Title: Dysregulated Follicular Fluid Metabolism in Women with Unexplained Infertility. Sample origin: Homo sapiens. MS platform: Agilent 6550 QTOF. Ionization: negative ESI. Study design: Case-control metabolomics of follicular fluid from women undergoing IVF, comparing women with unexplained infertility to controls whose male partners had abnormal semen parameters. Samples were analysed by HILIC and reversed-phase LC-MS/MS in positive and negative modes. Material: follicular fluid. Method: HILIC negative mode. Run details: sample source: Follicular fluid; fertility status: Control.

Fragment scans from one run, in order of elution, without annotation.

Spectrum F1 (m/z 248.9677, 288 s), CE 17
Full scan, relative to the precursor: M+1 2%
[248.9674]=100.0
[229.0044]=4.0
[123.9790]=3.3
[154.9279]=1.6
[229.9881]=0.7

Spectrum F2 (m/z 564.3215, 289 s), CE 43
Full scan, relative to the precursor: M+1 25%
[279.2264]=100.0
[281.2424]=71.1
[283.2571]=45.1
[224.0641]=24.9
[282.2438]=21.6
[280.2227]=17.7
[168.0394]=11.0
[242.0778]=5.6
[152.9891]=5.2

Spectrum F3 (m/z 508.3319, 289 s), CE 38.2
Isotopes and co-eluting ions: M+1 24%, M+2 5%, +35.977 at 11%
[283.2581]=100.0
[284.2605]=26.0
[227.1963]=24.6
[224.0631]=10.1
[168.0396]=8.2
[152.9902]=4.7
[225.0687]=4.2

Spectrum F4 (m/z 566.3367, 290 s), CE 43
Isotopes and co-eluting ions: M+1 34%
[283.2585]=100.0
[281.2422]=45.6
[284.2602]=13.6
[224.0641]=12.1
[282.2477]=6.3
[168.0399]=5.4

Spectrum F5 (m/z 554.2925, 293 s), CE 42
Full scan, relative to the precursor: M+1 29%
[279.2273]=100.0
[281.2428]=90.4
[283.2579]=62.9
[224.0632]=39.8
[269.2430]=23.5
[168.0369]=20.6
[280.2310]=19.9
[282.2454]=15.6
[108.9864]=7.6
[382.9875]=6.4
[242.0746]=5.3
[356.0029]=5.0
[328.9929]=4.5
[298.9904]=4.4

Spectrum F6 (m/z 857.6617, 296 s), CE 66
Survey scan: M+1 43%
[168.0388]=100.0
[169.0421]=5.1

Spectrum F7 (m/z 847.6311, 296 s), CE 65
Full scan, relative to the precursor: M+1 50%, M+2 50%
[168.0387]=100.0
[169.0424]=5.7

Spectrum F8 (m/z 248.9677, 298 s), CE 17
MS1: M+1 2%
[248.9676]=100.0
[152.9919]=3.5
[176.9993]=2.7
[134.0452]=2.7
[117.9641]=1.9
[223.0150]=1.7
[229.9931]=1.6
[164.9933]=1.6
[196.9900]=1.5
[104.0061]=1.2
[169.0749]=1.0
[111.9391]=0.6

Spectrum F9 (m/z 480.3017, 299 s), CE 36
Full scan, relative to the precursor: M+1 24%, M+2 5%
[255.2274]=100.0
[283.2595]=36.0
[256.2303]=11.2
[224.0651]=9.7
[168.0396]=8.6
[284.2604]=8.2
[255.1796]=6.6

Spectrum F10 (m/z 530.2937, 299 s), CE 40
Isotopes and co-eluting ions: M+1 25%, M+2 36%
[255.2268]=100.0
[256.2302]=18.6
[224.0630]=6.9

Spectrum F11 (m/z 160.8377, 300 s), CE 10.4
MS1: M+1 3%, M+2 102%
[160.8369]=100.0
[119.0330]=65.9
[134.0316]=64.0
[118.0251]=61.4
[122.0183]=16.5

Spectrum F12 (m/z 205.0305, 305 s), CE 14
[111.0054]=100.0
[158.9977]=6.8
[130.9933]=6.4
[143.0300]=5.8
[173.0034]=5.6
[112.0091]=5.0
[131.0296]=4.0

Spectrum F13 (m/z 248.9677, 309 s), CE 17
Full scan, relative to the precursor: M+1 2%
[248.9672]=100.0
[163.0357]=1.8
[108.0536]=1.8
[175.0255]=1.2
[190.9827]=1.1
[203.0065]=1.1
[208.0029]=1.1
[166.9897]=0.9

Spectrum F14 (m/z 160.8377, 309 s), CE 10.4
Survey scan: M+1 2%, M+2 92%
[119.0028]=100.0
[160.8376]=80.6
[118.0262]=69.7
[119.0176]=59.7
[121.0291]=38.5
[114.9952]=29.2
[137.0167]=14.8
[121.0585]=8.8

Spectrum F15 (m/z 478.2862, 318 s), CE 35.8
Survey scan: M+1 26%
[283.2591]=100.0
[281.2428]=67.1
[196.0332]=27.6
[140.0082]=21.1
[284.2622]=21.1
[255.2270]=14.1
[282.2473]=5.3
[152.9923]=4.6
[214.0437]=4.2

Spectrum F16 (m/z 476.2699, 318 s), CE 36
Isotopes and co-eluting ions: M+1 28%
[279.2268]=100.0
[281.2426]=87.0
[283.2582]=76.5
[196.0338]=36.5
[140.0083]=27.4
[282.2478]=24.6
[280.2310]=23.6
[152.9911]=21.6
[255.2258]=11.5
[122.9826]=5.7

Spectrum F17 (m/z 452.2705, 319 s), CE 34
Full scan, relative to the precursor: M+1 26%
[255.2272]=100.0
[256.2307]=20.3
[196.0333]=10.9
[140.0065]=9.8

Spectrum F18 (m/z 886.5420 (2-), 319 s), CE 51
[241.0066]=100.0
[283.2596]=94.8
[303.2266]=51.1
[284.2619]=46.6
[304.2314]=32.0
[305.2411]=29.0
[152.9919]=24.4
[306.2437]=16.8
[222.9949]=10.8
[581.2956]=10.5
[419.2498]=10.4
[886.5472]=9.9
[582.2993]=9.4
[259.0173]=8.8
[242.0073]=7.5
[888.5620]=6.8
[285.2598]=6.1
[178.2657]=5.5
[420.2526]=5.3
[315.0449]=5.3
[297.0322]=5.1
[243.0136]=4.6
[458.4965]=4.5
[224.0004]=4.2

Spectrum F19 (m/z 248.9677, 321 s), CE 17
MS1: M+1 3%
[248.9677]=100.0
[119.0063]=5.2
[120.0439]=4.5
[229.9733]=4.1
[134.0430]=4.0
[153.0094]=2.7
[163.0358]=2.7
[230.9502]=2.2
[178.8329]=1.5
[154.9847]=1.5
[160.0001]=1.2
[179.0145]=0.9

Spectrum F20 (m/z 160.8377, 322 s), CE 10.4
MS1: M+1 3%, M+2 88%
[160.8371]=100.0
[119.0293]=58.3
[118.0336]=22.5

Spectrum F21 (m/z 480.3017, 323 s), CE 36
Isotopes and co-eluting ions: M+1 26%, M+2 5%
[255.2286]=100.0
[283.2578]=85.3
[284.2596]=33.1
[256.2306]=21.9
[196.0336]=14.7
[119.0105]=10.9
[116.9940]=10.4
[389.2120]=8.3
[244.9782]=8.0
[140.0103]=8.0
[180.9814]=7.9
[222.9677]=7.4
[267.1507]=7.4
[226.9673]=7.3
[282.2449]=7.1
[250.9943]=7.0
[273.0091]=6.9
[392.9669]=6.8
[253.0228]=6.5
[363.9915]=6.2
[214.9856]=6.1
[338.0201]=6.0
[119.0252]=6.0
[361.0020]=5.9
[113.9817]=5.7
[168.9798]=5.6
[214.0452]=5.4
[128.0529]=5.0

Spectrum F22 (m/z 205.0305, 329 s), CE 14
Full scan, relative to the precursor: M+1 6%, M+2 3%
[111.0060]=100.0
[159.0066]=13.3
[134.9854]=12.5
[116.0208]=10.1
[143.0329]=9.0
[166.9901]=8.9
[161.0014]=7.2
[112.0054]=7.1
[162.0150]=6.8
[205.0312]=6.2
[128.8657]=5.7
[150.8631]=5.4
[133.0616]=4.9
[161.0323]=4.6
[134.0434]=4.2

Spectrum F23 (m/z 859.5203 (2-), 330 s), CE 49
[279.2279]=100.0
[241.0070]=79.6
[283.2583]=73.7
[152.9922]=27.0
[281.2432]=22.7
[861.5383]=19.9
[222.9967]=19.5
[280.2312]=16.5
[419.2499]=16.1
[581.3011]=12.6
[284.2616]=11.7
[255.2282]=10.3
[297.0316]=9.5
[862.5430]=9.2
[305.2411]=6.7
[259.0173]=6.5
[282.2455]=5.5
[582.3036]=5.2
[315.0415]=5.1
[242.0096]=4.5
[577.2693]=4.3
[579.2853]=4.2
[168.0406]=4.0

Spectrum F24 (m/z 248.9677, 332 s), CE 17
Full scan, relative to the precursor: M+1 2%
[248.9674]=100.0
[169.0838]=4.6
[132.9897]=4.2
[131.0724]=4.1
[206.0608]=3.6
[177.8378]=2.6
[125.8678]=2.0
[161.0144]=1.8
[137.0350]=1.7
[140.0350]=1.3
[208.9884]=1.1
[178.0185]=1.1
[163.1059]=1.0
[210.9678]=0.8
[132.0035]=0.6
[228.9956]=0.6
[207.0041]=0.5

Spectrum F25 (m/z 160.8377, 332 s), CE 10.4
[160.8387]=100.0
[118.0254]=77.8
[135.0160]=12.9
[103.0529]=10.4

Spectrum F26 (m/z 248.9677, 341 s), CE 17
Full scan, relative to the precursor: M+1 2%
[248.9670]=100.0
[119.0101]=4.7
[116.9903]=4.1
[182.9835]=3.6
[149.9902]=3.3
[230.9831]=2.9
[162.0188]=2.4
[112.8845]=2.1
[208.0933]=2.0
[195.0394]=1.6
[124.9628]=1.2
[111.0053]=1.0
[207.0281]=0.7
[177.0863]=0.5
[134.9641]=0.5

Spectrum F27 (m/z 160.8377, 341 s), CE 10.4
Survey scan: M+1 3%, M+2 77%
[160.8376]=100.0
[118.0278]=33.7
[140.9884]=15.0
[145.8840]=13.4
[143.8855]=13.3
[121.9991]=6.4

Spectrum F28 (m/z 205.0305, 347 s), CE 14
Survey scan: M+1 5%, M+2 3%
[111.0048]=100.0
[112.0091]=30.1
[100.0108]=12.7
[125.8676]=12.2
[132.8890]=10.9
[160.8328]=10.6
[143.0340]=9.4
[129.0039]=8.6
[135.9895]=6.6
[150.8674]=5.2
[115.0065]=4.1

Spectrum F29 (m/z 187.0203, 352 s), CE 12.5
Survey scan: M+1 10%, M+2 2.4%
[125.0217]=100.0
[125.0939]=35.8
[115.0329]=22.6
[101.0375]=21.5
[187.0217]=20.6
[113.0506]=11.8
[127.0343]=10.6
[171.0274]=9.3
[147.0259]=8.7
[126.0226]=8.3
[118.9948]=7.9
[169.8610]=7.8
[145.0316]=7.0
[143.0298]=6.7
[123.0744]=6.6
[169.0885]=6.1

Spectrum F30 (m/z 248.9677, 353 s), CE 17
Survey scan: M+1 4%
[248.9672]=100.0
[230.9836]=4.4
[134.0434]=3.3
[180.9813]=3.3
[164.9933]=3.1
[210.9881]=2.9
[163.0713]=2.7
[137.0521]=2.6
[105.9216]=2.5
[173.9919]=2.4
[218.0392]=2.2
[145.0440]=1.8
[136.0788]=1.7
[136.9372]=1.5
[210.9698]=1.5
[104.9723]=1.4
[177.8569]=1.3
[178.8468]=1.3
[232.0574]=1.2
[152.0523]=1.2
[132.9893]=1.1
[148.0071]=1.0
[224.1180]=0.7
[173.0834]=0.6
